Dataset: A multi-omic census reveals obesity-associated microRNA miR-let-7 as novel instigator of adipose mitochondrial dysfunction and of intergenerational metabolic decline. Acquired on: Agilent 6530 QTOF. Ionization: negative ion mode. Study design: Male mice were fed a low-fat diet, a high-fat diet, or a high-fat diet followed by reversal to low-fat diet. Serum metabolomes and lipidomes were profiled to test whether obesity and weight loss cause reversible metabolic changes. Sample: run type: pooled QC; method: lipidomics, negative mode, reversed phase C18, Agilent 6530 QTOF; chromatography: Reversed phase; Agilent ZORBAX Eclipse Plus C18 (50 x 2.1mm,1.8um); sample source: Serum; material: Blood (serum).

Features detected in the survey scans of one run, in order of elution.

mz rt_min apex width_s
779.619 7.56 2.7e3 5
724.645 7.57 1.1e4 8
727.625 7.57 2.1e3 8
778.617 7.58 4.8e3 8
692.618 7.62 4.5e3 7
846.659 7.63 6.3e3 7
873.685 7.63 3.8e3 7
900.713 7.63 2.1e3 8
810.682 7.65 1.8e4 7
870.703 7.65 1.4e4 7
924.675 7.65 6.4e3 7
952.706 7.65 4.9e3 7
970.667 7.65 2.6e3 7
984.741 7.69 2.0e3 7
766.617 7.80 2.9e3 7
713.648 7.80 4.1e3 6
688.602 7.81 3.0e3 6
652.624 7.81 5.3e3 6
529.462 7.81 1.5e5 9
712.645 7.81 9.5e3 6
684.607 7.81 2.5e3 1
680.619 7.87 1.1e5 7
656.575 7.87 2.4e4 7
620.597 7.87 1.2e4 7
734.592 7.87 7.8e3 10
710.626 7.87 5.1e3 12
666.603 7.87 3.8e3 7
683.600 7.90 1.2e4 9
706.634 7.92 6.0e4 9
684.594 7.92 9.0e3 9
646.613 7.92 7.2e3 9
709.617 7.92 7.0e3 9
760.608 7.92 5.6e3 10
527.446 8.04 2.0e4 9
682.627 8.06 6.7e3 6
658.586 8.06 2.2e3 6
780.633 8.12 4.2e3 9
666.639 8.13 6.1e3 8
727.663 8.13 5.3e3 6
702.615 8.13 4.0e3 9
726.660 8.14 9.9e3 9
781.637 8.14 2.3e3 8
729.637 8.14 2.4e3 8
709.647 8.15 2.2e3 7
752.674 8.16 2.1e3 9
697.622 8.18 3.0e3 8
694.635 8.19 2.0e4 6
670.590 8.19 6.4e3 6
634.613 8.19 2.7e3 7
748.607 8.19 2.4e3 8
119.125 8.40 3.1e3 155
239.095 8.47 3.3e3 68
684.605 8.48 1.3e4 7
762.621 8.48 5.5e3 7
738.662 8.48 2.3e3 8
708.650 8.49 4.3e4 7
711.632 8.49 6.1e3 6
648.629 8.49 6.0e3 7
306.027 8.69 2.2e3 25
201.033 8.74 3.5e3 85
218.007 8.77 2.6e3 322
248.961 8.78 2.2e3 50
306.027 8.90 2.2e3 11
119.124 8.92 2.4e3 5
224.025 8.94 2.4e3 102
738.696 8.95 3.2e3 8
283.264 8.96 2.1e3 100
224.028 9.00 2.1e3 2
119.123 9.01 3.1e3 3
201.034 9.12 3.2e3 7
141.113 9.15 1.5e4 3
201.033 9.22 3.5e3 44
276.992 9.25 2.1e3 57
224.026 9.26 2.6e3 5
141.113 9.36 1.5e4 6
141.113 9.45 1.5e4 2
141.113 9.51 1.5e4 4
119.125 9.63 2.6e3 28
141.113 9.82 1.6e4 10
141.113 9.87 1.6e4 1
156.991 9.87 4.3e3 411
141.113 9.94 1.6e4 6
59.077 10.03 2.2e3 325
141.113 10.04 1.6e4 4
388.030 10.10 2.6e3 67
201.033 10.23 3.4e3 40
119.126 10.26 2.2e3 16
538.999 10.38 2.3e3 154
119.126 10.41 2.1e3 9
141.113 10.54 1.7e4 32
119.125 10.59 3.0e3 12
201.034 10.85 3.8e3 23
305.213 10.98 2.1e3 2
403.004 11.11 2.2e3 23
223.141 11.14 2.1e3 19
293.178 11.15 3.1e3 45
253.217 11.15 2.3e3 19
305.216 11.16 3.1e3 48
291.199 11.16 2.2e3 36
224.025 11.18 3.3e3 160
141.113 11.19 1.9e4 72
265.148 11.22 2.5e3 29
283.264 11.23 3.4e3 37
269.089 11.23 2.0e3 33
277.184 11.26 2.0e3 34
456.996 11.29 2.1e3 9
285.182 11.30 2.1e3 43
59.077 11.34 2.5e3 92
621.002 11.35 2.1e3 265
321.001 11.41 2.1e3 9
201.032 11.43 3.0e3 4
223.140 11.52 2.0e3 13
265.148 11.60 2.4e3 9
321.001 11.61 2.0e3 27
59.077 11.67 2.4e3 6
305.216 11.67 2.2e3 4
305.212 11.67 2.2e3 2
703.005 11.68 2.0e3 220
223.140 11.71 2.1e3 13
155.001 11.80 2.0e3 12
59.077 11.87 2.3e3 8
305.214 11.94 2.3e3 22
223.140 11.94 2.0e3 7
59.077 12.03 2.2e3 7
269.089 12.09 2.4e3 47
223.141 12.09 2.1e3 8
305.217 12.16 2.0e3 5
218.007 12.17 2.1e3 41
223.141 12.22 2.2e3 4
305.217 12.24 2.0e3 2
141.113 12.25 1.9e4 10
269.089 12.30 2.2e3 17
287.994 12.31 2.1e3 1
305.163 12.32 2.2e3 19
59.077 12.32 2.4e3 5
59.077 12.44 2.3e3 10
119.125 12.48 3.4e3 10
141.113 12.55 1.8e4 17
305.163 12.55 2.2e3 7
141.113 12.59 1.8e4 3
59.077 12.62 2.4e3 16
223.140 12.64 2.3e3 19
403.004 12.66 2.1e3 88
957.973 12.70 2.2e3 42
288.018 12.73 2.0e3 3
119.125 12.74 3.1e3 6
223.140 12.74 2.1e3 4
305.164 12.74 2.1e3 12
141.113 12.75 1.8e4 9
305.164 12.86 2.2e3 3
141.113 12.87 1.8e4 5
305.165 12.91 2.1e3 3
305.215 12.93 2.6e3 57
59.077 12.94 2.3e3 3
287.993 12.94 2.1e3 2
141.113 13.00 1.8e4 3
59.077 13.03 2.4e3 5
287.993 13.03 2.1e3 3
288.027 13.03 2.1e3 3
119.126 13.05 3.3e3 42
197.049 13.07 2.2e3 35
305.163 13.13 2.3e3 1
288.026 13.13 2.2e3 2
288.016 13.17 2.2e3 2
387.186 13.17 2.0e3 4
287.994 13.21 2.4e3 2
288.027 13.21 2.2e3 2
288.015 13.24 2.4e3 2
141.113 13.27 1.7e4 3
59.077 13.27 2.3e3 5
305.164 13.32 2.4e3 11
143.024 13.34 2.6e3 2
387.188 13.37 2.0e3 2
197.049 13.38 2.4e3 33
248.961 13.42 2.7e3 15
59.077 13.44 2.5e3 11
141.113 13.46 1.7e4 2
364.979 13.48 2.1e3 66
288.014 13.49 2.6e3 3
305.215 13.51 2.7e3 21
387.189 13.52 2.0e3 2
288.011 13.53 2.7e3 3
156.990 13.59 3.5e3 15
288.016 13.62 2.7e3 7
281.250 13.63 3.1e3 2
59.077 13.65 2.4e3 7
305.217 13.67 2.5e3 4
59.077 13.70 2.2e3 1
305.163 13.72 2.6e3 24
287.993 13.72 3.2e3 3
141.113 13.74 1.8e4 1
387.184 13.74 2.1e3 2
293.178 13.76 2.1e3 29
305.163 13.81 2.6e3 4
59.077 13.82 2.5e3 13
141.113 13.82 1.9e4 6
223.140 13.87 2.5e3 19
288.016 13.87 2.8e3 3
156.988 13.92 3.4e3 4
288.012 13.94 2.7e3 4
